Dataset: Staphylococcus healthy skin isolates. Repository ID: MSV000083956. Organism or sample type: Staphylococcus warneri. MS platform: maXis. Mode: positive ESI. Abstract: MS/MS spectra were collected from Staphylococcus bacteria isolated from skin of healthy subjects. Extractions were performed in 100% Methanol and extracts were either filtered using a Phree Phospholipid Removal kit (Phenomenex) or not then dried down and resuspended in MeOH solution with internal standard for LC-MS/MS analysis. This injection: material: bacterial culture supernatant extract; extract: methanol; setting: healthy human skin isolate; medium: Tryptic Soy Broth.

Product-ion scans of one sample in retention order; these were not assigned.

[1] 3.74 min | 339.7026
116.071	100
212.117	69
325.203	58
86.099	17
195.097	13
185.111	12
117.069	12
280.188	10
185.094	9
223.087	8
209.105	7
193.096	7
196.096	6
143.116	6

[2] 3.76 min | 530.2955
229.157	100
530.302	53
215.133	18
116.070	18
183.146	17
245.113	15
383.216	14
342.169	14
230.163	13
237.160	12
229.105	11
197.114	10
326.207	10
197.138	9

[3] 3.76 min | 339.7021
116.072	100
212.123	77
225.067	42
117.079	30
325.197	29
296.195	28
240.141	27
252.052	27
246.070	27
179.115	25
225.092	23
253.159	23
204.113	22
209.117	22

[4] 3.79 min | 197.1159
169.136	100
136.095	58
123.094	26
179.075	26
169.119	23
149.109	17

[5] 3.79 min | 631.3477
229.155	100
344.178	39
187.108	32
230.160	20
227.099	16
203.121	13
330.181	11
245.122	11
183.150	11
230.115	10
628.338	10
360.191	9
247.125	9
244.127	9

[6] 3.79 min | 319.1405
319.140	100
277.131	39
231.127	34
278.131	13
108.057	11
163.060	10
233.144	9
164.040	6
264.157	6
110.072	5
245.123	5
178.059	4
186.103	4
261.108	4

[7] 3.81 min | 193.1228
193.126	100
175.112	29
131.081	15
147.120	11
133.105	9
91.052	6
105.058	6
106.075	6
120.089	6

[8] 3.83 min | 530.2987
229.157	100
230.158	32
132.103	22
302.156	21
116.072	19
255.118	18
528.314	18
213.159	17
155.090	16
303.154	16
230.112	15
376.227	15
228.105	14
245.101	13

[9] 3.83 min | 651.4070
215.138	100
244.131	50
230.111	24
229.154	21
326.210	19
360.193	16
245.119	13
197.134	12
649.308	11
216.138	11
437.234	9
116.071	8
648.354	8
410.222	8

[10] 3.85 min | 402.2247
402.225	100
243.135	62
199.112	17
167.120	15
244.128	14
358.194	12
244.149	11
155.115	8
197.128	7
311.144	7
171.126	7
226.114	7
144.100	7
356.181	7

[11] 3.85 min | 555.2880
236.139	100
264.134	79
215.142	65
360.187	46
229.153	42
120.083	42
219.114	37
326.203	32
247.143	31
245.120	30
223.108	30
553.333	27
227.104	26
263.139	20

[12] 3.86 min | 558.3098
264.136	100
236.138	77
215.139	51
223.108	21
237.126	19
245.115	18
120.080	18
360.197	15
265.140	14
116.071	14
219.110	14
263.136	14
211.142	12
163.052	12
